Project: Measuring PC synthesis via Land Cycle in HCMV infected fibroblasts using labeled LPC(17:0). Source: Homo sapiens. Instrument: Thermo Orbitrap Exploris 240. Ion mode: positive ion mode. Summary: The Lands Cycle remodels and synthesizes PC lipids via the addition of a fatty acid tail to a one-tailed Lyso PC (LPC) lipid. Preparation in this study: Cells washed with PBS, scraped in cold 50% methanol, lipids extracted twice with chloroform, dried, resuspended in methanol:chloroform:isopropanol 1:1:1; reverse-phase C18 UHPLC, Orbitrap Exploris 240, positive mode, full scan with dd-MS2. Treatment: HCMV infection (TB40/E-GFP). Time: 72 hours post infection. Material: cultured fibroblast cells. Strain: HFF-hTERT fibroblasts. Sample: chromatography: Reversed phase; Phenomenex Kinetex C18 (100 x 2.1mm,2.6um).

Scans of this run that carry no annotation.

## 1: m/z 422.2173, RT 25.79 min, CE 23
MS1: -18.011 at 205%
202.0657   100%
273.0481   46%
213.2276   46%
163.0934   41%
57.9978   41%

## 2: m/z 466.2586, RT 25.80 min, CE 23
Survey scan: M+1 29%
127.8676   100%
94.8630   92%
96.0522   88%
228.9595   81%
416.9336   81%
89.1203   78%

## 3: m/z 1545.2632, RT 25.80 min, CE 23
202.0889   100%
264.8435   65%
212.6643   58%
168.9918   55%
252.3217   53%
209.2979   53%
250.5243   53%

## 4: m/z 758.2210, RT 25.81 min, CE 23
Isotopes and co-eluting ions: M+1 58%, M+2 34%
299.0615   100%
429.0882   49%
503.1070   45%
355.0698   35%
415.0370   34%
359.0290   31%
281.0509   30%
221.0852   14%
239.0953   14%
149.0451   11%
225.0435   11%
295.1030   8%
758.2167   8%
341.0172   7%
167.0551   7%
88.9780   6%
711.9694   6%
281.0349   5%

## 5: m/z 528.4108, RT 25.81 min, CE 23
228.9602   100%
228.9733   81%
288.0707   57%
92.1110   56%
58.0862   53%

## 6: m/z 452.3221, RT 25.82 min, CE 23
202.0891   100%
142.1355   58%
125.1485   55%
107.9052   51%
102.9099   51%
108.8658   50%
186.8196   47%

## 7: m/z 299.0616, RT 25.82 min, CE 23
225.1278   100%
299.0628   72%
163.2126   61%

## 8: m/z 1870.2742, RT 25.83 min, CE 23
228.9697   100%
202.0889   93%
898.5778   71%
1761.7205   62%
1073.1398   57%
191.1788   56%
568.5111   55%
1693.1394   54%
245.4529   53%
328.6470   52%
1618.3110   52%
586.1664   51%
262.8882   51%
1207.5502   50%
180.1129   48%
157.0707   46%

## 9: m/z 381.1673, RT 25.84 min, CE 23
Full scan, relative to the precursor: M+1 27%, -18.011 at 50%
381.1670   100%
228.9659   39%
202.0658   9%
163.1257   8%
134.9381   8%
104.9682   6%
306.2117   6%
155.0367   6%
174.0071   5%

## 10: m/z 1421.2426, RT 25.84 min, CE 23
228.9659   100%
202.0658   31%
995.1967   21%
222.1825   20%
193.0691   19%
985.2813   19%
489.9796   18%
229.2883   17%

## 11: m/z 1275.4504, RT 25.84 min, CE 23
1195.2924   100%
898.3840   95%
228.9633   93%
928.8891   83%
541.4143   78%
214.0340   73%

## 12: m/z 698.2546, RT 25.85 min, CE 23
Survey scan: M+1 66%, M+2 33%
228.9689   100%
369.1225   85%
88.9780   80%
237.2190   71%
647.3319   70%
307.7822   67%
96.0444   66%
233.8838   62%
178.8979   61%

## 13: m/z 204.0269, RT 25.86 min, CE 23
204.0269   100%
202.0891   23%
87.9820   17%
140.0628   13%
62.8859   13%
129.0622   12%
52.0538   12%

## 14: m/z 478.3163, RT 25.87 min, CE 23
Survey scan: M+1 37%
88.9783   100%
139.4849   89%
57.2807   82%
98.1505   82%
165.5439   79%
118.5979   77%

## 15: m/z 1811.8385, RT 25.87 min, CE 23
228.9680   100%
401.7101   19%
884.6913   17%
1177.4009   17%
179.5266   16%
227.0493   15%
464.0014   15%
259.4498   14%
197.6186   14%
596.5095   14%
343.2952   14%

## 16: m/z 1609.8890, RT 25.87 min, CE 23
278.1012   100%
1226.2140   100%
624.5273   96%
198.7892   87%
368.1268   82%
156.1867   70%

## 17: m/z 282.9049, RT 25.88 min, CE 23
162.0213   100%
124.1173   82%
70.9616   80%

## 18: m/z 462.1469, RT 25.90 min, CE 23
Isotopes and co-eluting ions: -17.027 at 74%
228.9610   100%
228.9764   28%
197.0957   16%
71.8970   16%
385.1922   16%
346.3710   15%
304.0178   15%
137.0634   14%
163.1108   14%
67.9224   14%

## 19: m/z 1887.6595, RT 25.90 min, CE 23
1336.6393   100%
1037.1506   99%
1826.4146   90%
228.9681   85%

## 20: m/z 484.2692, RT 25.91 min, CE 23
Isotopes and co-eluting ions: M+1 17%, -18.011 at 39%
484.2744   100%
453.8548   33%
228.9716   33%
228.9598   31%
434.5063   30%
72.0045   30%
141.1587   29%
102.0574   27%
102.0523   26%
70.8938   25%
112.1136   25%

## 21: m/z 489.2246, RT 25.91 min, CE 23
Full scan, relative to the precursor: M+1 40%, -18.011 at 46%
489.2250   100%
228.9659   10%
88.9785   7%
308.1327   7%
316.9109   6%
306.1361   6%
59.0657   6%
54.9015   6%

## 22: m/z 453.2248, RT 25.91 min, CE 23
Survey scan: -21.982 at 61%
453.2245   100%
77.9344   35%
325.7307   29%

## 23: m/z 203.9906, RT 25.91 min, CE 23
203.9906   100%
107.1273   17%
52.9889   17%

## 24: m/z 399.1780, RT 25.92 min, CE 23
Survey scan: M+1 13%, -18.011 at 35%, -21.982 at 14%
399.1775   100%
228.9652   4%
70.8913   2%
103.0391   2%

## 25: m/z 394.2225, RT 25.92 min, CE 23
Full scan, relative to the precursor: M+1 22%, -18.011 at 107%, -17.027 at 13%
198.8251   100%
88.9784   92%
84.9745   92%
56.0316   89%
358.4181   86%
111.1514   83%
158.0156   82%
202.1413   77%

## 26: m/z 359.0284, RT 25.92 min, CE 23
228.9624   100%
103.1872   56%
121.4963   51%
102.6249   50%
96.7203   46%
248.7841   44%
64.6249   42%
115.6428   41%
347.4839   39%
65.3439   37%

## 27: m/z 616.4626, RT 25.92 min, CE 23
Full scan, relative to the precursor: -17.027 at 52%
88.9781   100%
580.3344   92%
404.9640   85%
392.1295   67%

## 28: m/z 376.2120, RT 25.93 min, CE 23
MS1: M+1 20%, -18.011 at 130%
228.9643   100%
252.3048   53%
134.9474   49%
152.0543   48%
224.8517   47%

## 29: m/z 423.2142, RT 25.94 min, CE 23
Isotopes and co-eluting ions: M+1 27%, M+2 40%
423.2138   100%
228.9602   9%
234.0535   6%
178.1043   6%
191.8599   6%
377.7588   6%
207.0884   5%
301.1517   5%
120.9972   5%
59.9215   5%

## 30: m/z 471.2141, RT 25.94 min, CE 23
471.2141   100%
228.9665   38%
52.9296   18%
304.8473   17%
158.0466   16%
76.9541   15%
268.3379   15%
